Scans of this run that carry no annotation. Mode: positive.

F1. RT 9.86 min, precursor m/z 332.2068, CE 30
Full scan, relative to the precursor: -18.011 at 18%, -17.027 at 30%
# above 70% of base peak
59.6931, 107.7265, 115.4636, 152.1313, 186.1167, 250.0142

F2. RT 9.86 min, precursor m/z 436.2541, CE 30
# above 70% of base peak
149.0234
# 10-30%
86.0346, 155.0692, 220.1966, 419.2295

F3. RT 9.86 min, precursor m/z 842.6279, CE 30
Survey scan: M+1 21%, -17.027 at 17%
# above 70% of base peak
184.0732
# 30-70%
659.5043
# 10-30%
146.9820, 185.0769, 637.5250, 783.4916
# below 10%
134.1050, 300.8876, 728.1776

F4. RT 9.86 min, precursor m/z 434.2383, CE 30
# above 70% of base peak
88.1114, 99.0439, 168.7901, 180.0363, 326.6752

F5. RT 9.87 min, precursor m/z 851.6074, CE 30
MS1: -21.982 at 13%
# above 70% of base peak
624.5067
# 30-70%
170.0567, 184.0735, 339.2890
# 10-30%
95.0853, 340.2937, 623.5048
# below 10%
134.0145

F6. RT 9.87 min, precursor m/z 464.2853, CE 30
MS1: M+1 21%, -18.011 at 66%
# above 70% of base peak
61.3724, 83.8670, 86.4872, 127.8102, 192.2497, 192.9686

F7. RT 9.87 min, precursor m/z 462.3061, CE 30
# above 70% of base peak
88.1122, 99.0440
# 30-70%
102.1275, 172.4741

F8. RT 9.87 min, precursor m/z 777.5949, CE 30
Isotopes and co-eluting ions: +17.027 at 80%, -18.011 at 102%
# above 70% of base peak
184.0732
# 30-70%
595.4709
# 10-30%
146.9819, 315.6911

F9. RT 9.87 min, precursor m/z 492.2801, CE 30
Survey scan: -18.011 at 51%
# above 70% of base peak
53.9213, 53.9501, 65.9276, 102.1276, 168.9318, 195.0028, 198.7854

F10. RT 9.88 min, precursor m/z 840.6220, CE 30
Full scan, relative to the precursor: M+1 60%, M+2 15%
# above 70% of base peak
184.0731
# below 10%
150.1595, 179.7911, 230.1803, 308.1781, 591.4323, 782.5726

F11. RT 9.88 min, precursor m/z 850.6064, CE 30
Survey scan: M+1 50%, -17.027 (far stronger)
# above 70% of base peak
184.0731
# 10-30%
170.0583, 625.5112
# below 10%
481.3871, 565.6370, 624.5084, 836.5580

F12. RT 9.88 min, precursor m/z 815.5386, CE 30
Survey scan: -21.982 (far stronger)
# above 70% of base peak
184.0737, 633.4847, 815.5502
# 30-70%
146.9818, 757.4792
# 10-30%
86.9642, 273.0197

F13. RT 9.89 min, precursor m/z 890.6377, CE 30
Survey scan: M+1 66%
# above 70% of base peak
184.0737
# 10-30%
185.0764
# below 10%
118.8425, 200.1351

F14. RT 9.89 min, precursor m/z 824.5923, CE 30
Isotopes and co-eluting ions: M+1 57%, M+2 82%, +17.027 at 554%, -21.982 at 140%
# above 70% of base peak
184.0727
# 10-30%
95.0664, 100.9619, 185.2356, 597.4833, 694.4788

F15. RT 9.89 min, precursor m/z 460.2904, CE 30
# above 70% of base peak
88.1120, 383.3158
# 30-70%
71.3180, 74.7312

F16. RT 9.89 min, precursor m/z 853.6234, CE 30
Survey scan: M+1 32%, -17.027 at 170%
# above 70% of base peak
671.5012
# 30-70%
146.9818, 184.0729
# 10-30%
795.4863
# below 10%
93.0699, 185.0742, 216.2533, 257.0518, 628.0675, 649.5189

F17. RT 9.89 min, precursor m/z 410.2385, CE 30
# above 70% of base peak
65.2786, 80.6885, 155.6132, 287.5984, 297.8615
# 30-70%
70.6759, 149.4664, 358.8939

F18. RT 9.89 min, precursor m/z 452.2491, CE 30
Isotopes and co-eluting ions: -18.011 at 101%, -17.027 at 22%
# above 70% of base peak
80.0787, 89.4555, 100.9280, 167.0740

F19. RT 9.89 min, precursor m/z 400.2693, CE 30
# above 70% of base peak
88.1119, 108.4505, 109.9515, 125.2898, 129.7530

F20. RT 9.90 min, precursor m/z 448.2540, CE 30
# above 70% of base peak
88.1120
# 30-70%
51.4386, 55.9113, 83.3219

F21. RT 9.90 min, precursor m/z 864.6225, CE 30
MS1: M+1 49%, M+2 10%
# above 70% of base peak
184.0731
# below 10%
102.7773, 142.2196, 225.1174, 255.3428, 262.8984

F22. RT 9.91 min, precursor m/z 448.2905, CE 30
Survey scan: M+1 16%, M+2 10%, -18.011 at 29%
# above 70% of base peak
62.3236, 88.1122, 251.6496
# 30-70%
107.7380, 261.5669, 263.6461, 274.8211

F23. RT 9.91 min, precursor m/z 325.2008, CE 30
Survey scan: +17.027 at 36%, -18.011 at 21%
# above 70% of base peak
61.5636, 76.2011, 110.1123, 136.0127, 160.3772, 171.7018

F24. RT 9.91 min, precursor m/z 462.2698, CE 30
# above 70% of base peak
63.7585, 83.8145, 88.1124, 357.9980, 363.3083

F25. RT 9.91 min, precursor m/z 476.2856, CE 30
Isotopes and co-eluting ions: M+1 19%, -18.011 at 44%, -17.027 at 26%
# above 70% of base peak
52.3861, 58.8233, 70.2127, 70.8032, 453.2519

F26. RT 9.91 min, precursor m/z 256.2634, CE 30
# above 70% of base peak
256.2640
# 30-70%
222.5406
# 10-30%
64.6404, 73.5434, 77.6998, 194.0117, 244.2471

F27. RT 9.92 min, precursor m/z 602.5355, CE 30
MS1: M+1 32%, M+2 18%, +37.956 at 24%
# above 70% of base peak
111.1169, 204.7963, 269.7348, 293.3106

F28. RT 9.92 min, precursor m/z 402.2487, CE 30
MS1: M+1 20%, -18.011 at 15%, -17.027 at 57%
# above 70% of base peak
62.3775, 62.4867, 66.3045, 99.4614, 232.3248

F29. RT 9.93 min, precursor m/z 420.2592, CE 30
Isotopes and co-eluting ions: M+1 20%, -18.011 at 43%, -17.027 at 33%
# above 70% of base peak
53.8157, 97.0646, 101.5733, 251.0970, 299.6847

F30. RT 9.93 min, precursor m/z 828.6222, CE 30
# above 70% of base peak
645.4850
# 30-70%
146.9817, 184.0731
# 10-30%
646.4890, 769.4771
# below 10%
91.0546, 95.0856, 284.7063, 339.2883, 425.7210, 487.2220, 623.4967, 770.4788

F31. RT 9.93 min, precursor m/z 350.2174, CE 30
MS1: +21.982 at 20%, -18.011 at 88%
# above 70% of base peak
52.4703, 63.7779, 72.1912, 139.7850

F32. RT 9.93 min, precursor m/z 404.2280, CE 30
# above 70% of base peak
78.0952, 88.1122, 149.9474, 288.2910

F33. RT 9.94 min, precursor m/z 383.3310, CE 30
# above 70% of base peak
383.3292
# 10-30%
57.0785, 115.8652, 201.1538

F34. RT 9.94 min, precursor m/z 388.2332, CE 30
# above 70% of base peak
88.1120
# 30-70%
63.9856, 75.0230
# 10-30%
180.9390, 284.7513, 299.6895

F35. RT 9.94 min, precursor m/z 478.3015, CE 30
# above 70% of base peak
88.1120
# 30-70%
195.0747, 258.0072, 259.2643, 373.8485, 388.9308, 400.2574

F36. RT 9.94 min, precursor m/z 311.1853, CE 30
# above 70% of base peak
65.1961, 72.4457, 80.6485, 209.2502, 228.3074
# 30-70%
71.3656, 130.8802

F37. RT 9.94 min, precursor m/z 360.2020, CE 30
# above 70% of base peak
88.1121
# 30-70%
54.2188, 72.9145, 75.6215, 161.2034, 346.6435

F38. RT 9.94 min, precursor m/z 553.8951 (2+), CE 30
# above 70% of base peak
340.3201, 453.8484
# 30-70%
267.7373, 305.4682, 485.2848, 553.8945, 849.7051, 1003.8550, 1037.6003

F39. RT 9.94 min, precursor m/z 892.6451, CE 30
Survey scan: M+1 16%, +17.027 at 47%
# above 70% of base peak
184.0736, 623.5026
# 30-70%
306.6799
# 10-30%
339.2908, 467.3251

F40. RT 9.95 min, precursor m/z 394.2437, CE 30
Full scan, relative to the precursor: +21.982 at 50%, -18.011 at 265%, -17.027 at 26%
# above 70% of base peak
58.5549, 88.9514, 107.2699, 168.6141

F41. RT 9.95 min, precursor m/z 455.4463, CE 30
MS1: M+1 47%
# above 70% of base peak
57.8682, 242.4371, 262.2651

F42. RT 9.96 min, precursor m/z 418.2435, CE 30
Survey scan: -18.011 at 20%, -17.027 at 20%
# above 70% of base peak
88.1121, 99.0437, 144.9487

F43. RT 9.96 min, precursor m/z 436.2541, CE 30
# above 70% of base peak
149.0234
# 30-70%
55.6333, 70.2981, 93.1437, 111.4594, 174.8752, 184.0699, 277.6414

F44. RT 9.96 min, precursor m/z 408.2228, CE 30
# above 70% of base peak
50.9789, 54.0476, 56.9076, 64.9000, 78.0095, 103.0253, 144.0195, 150.1140, 156.8002, 199.0665, 201.8164, 249.9002, 272.0311, 329.2057, 344.8787, 346.8042, 346.9061, 371.0869

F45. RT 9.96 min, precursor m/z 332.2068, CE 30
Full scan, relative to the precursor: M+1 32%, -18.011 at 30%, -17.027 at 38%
# above 70% of base peak
85.1182, 130.9505, 143.0126, 249.2438

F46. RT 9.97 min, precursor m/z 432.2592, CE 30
# above 70% of base peak
88.1120
# 30-70%
79.0646, 174.1419, 355.9796

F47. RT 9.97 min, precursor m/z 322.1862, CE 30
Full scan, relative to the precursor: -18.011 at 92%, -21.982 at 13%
# above 70% of base peak
53.2351, 58.2798, 110.6540, 111.0814, 115.7270, 130.0433

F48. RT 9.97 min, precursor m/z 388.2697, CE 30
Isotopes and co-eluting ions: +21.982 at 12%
# above 70% of base peak
88.1119
# 10-30%
100.1098, 107.0455, 177.2283

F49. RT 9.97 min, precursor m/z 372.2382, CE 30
# above 70% of base peak
88.1120
# 30-70%
65.7665, 77.7619, 90.6430, 141.5313, 177.8782, 243.1322

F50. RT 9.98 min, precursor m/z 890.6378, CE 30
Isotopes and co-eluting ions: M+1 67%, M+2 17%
# above 70% of base peak
184.0732
# below 10%
124.9997, 185.0767, 832.5840

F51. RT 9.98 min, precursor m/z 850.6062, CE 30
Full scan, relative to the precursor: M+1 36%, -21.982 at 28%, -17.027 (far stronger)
# above 70% of base peak
623.5042
# 30-70%
170.0573, 339.2889
# 10-30%
184.0731
# below 10%
95.0859, 109.1016, 129.8281, 144.9051, 156.1088, 262.7361, 358.4124, 710.4224

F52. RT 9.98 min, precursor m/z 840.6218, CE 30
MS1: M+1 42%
# above 70% of base peak
184.0731
# below 10%
89.0531, 201.7664, 362.3979, 556.0902, 698.8842, 782.5640

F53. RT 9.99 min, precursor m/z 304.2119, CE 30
# above 70% of base peak
53.1863, 103.0389, 127.9175, 148.2359, 154.2799

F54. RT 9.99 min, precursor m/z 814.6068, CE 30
# above 70% of base peak
184.0734
# below 10%
86.0961, 270.9998, 630.7348

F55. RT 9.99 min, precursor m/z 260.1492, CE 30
# above 70% of base peak
61.1350, 74.7024, 75.9207, 150.7241, 180.0107, 196.9004, 206.7283

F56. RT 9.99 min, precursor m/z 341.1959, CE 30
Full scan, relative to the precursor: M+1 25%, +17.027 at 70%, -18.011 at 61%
# above 70% of base peak
57.4489, 68.6652, 76.2458, 95.7782, 110.2377, 132.3252, 166.9772

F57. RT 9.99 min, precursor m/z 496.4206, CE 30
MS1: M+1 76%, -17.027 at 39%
# above 70% of base peak
89.0598, 133.0866
# 30-70%
54.9131, 88.0532, 179.0741

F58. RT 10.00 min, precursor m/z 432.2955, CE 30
# above 70% of base peak
88.1117, 97.0650, 164.9946, 396.9912

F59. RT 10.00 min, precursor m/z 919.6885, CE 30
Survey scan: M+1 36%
# above 70% of base peak
130.9899, 140.5743

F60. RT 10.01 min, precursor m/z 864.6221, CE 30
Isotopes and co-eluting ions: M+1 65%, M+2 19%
# above 70% of base peak
184.0731
# below 10%
230.7979, 369.8736, 762.0101, 806.5665

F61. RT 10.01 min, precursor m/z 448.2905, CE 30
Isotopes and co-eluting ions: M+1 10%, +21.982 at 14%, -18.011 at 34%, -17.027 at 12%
# above 70% of base peak
88.1118
# 30-70%
92.8690, 200.1428
# 10-30%
176.0329

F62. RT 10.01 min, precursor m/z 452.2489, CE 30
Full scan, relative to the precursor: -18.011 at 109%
# above 70% of base peak
74.6381, 77.1512, 89.0593, 337.7317, 366.7793

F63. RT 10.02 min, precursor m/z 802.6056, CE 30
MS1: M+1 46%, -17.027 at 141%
# above 70% of base peak
184.0731
# below 10%
101.0485, 113.8791, 196.8281, 242.7230, 257.0553, 341.7576, 744.5543

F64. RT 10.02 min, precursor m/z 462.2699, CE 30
# above 70% of base peak
64.7983, 78.2845, 112.4731, 162.9474, 348.9847

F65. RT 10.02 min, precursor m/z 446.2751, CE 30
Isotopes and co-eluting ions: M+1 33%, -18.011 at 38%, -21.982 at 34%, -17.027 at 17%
# above 70% of base peak
57.9719, 86.8360, 123.5361, 126.9230, 176.2587, 189.4364, 238.6059, 283.5724, 392.1975

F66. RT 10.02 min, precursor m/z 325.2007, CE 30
# above 70% of base peak
123.1493, 136.6335, 163.1119, 169.0879

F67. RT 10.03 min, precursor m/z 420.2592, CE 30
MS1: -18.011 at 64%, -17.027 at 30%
# above 70% of base peak
50.9349, 55.5332, 72.5466, 77.6096, 100.9369, 102.6006, 104.7688, 204.4238

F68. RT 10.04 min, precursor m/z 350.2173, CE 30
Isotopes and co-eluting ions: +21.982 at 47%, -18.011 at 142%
# above 70% of base peak
50.1145, 54.5376, 74.5685, 99.4265, 106.2658, 140.2426, 261.8225

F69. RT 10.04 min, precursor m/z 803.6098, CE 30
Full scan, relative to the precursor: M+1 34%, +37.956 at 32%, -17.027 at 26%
# above 70% of base peak
184.0734
# 30-70%
146.9817, 621.4850
# 10-30%
86.0963, 599.5056, 745.4667
# below 10%
166.1241, 185.0770, 218.1919, 457.0402, 600.7444, 666.0662, 769.9723

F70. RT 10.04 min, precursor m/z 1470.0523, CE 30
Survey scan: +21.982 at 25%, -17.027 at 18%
# above 70% of base peak
184.0731
# below 10%
185.0776, 228.9192, 436.7438, 745.5587

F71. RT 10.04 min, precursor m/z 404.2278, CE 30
# above 70% of base peak
88.1118
# 30-70%
127.9766, 153.0909, 187.1965, 265.2863, 394.4671

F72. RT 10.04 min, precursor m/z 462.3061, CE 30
# above 70% of base peak
88.1114, 113.0578, 121.0998, 251.1194

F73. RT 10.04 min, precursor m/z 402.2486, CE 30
# above 70% of base peak
82.1075, 99.0437, 102.1275, 298.8957, 363.7381

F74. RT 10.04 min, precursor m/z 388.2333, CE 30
# above 70% of base peak
70.7523, 223.3971

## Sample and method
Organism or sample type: Caenorhabditis elegans
Instrument: Thermo Orbitrap ID-X Tribrid
Material: whole worms (day 1 adults)
Time: day 1 adult
Genotype: wild type
Medium: NGM plates with OP50, 51 mM NaCl
Method: positive mode lipidomics, C18
Sample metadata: sample source: C.Elegans tissue
Title: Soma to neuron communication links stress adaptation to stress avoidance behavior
